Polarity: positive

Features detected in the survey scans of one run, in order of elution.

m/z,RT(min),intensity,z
578.153,14.23,1.9e1,-
754.425,14.23,1.6e1,-
182.964,14.24,2.9e1,-
661.299,14.24,2.8e1,-
143.961,14.26,5.1e1,-
100.014,14.26,1.8e1,-
1249.527,14.27,3.9e1,1
649.361,14.27,3.9e1,-
386.162,14.27,2.4e1,-
457.208,14.27,1.8e1,-
271.585,14.27,1.7e1,-
433.216,14.28,6.7e1,-
352.303,14.28,5.4e1,-
290.598,14.28,3.5e1,-
763.367,14.28,1.7e1,-
689.357,14.28,1.5e1,-
245.217,14.29,5.9e1,-
1193.612,14.29,4.9e1,-
894.384,14.29,3.3e1,-
571.428,14.29,2.1e1,-
181.119,14.29,2.0e1,-
597.346,14.30,6.1e1,-
619.389,14.30,5.6e1,-
377.243,14.30,4.1e1,-
338.267,14.30,2.9e1,-
565.364,14.31,6.6e1,-
317.198,14.31,4.1e1,-
167.106,14.31,4.0e1,-
660.391,14.31,2.6e1,-
673.368,14.32,7.4e1,-
598.361,14.32,6.0e1,-
223.985,14.32,2.1e1,-
186.978,14.32,3.5e1,-
543.154,14.32,2.4e1,-
466.412,14.32,2.1e1,-
528.294,14.32,1.5e1,-
312.249,14.33,7.0e1,-
101.073,14.33,2.3e1,-
579.162,14.33,2.0e1,-
492.428,14.33,1.5e1,-
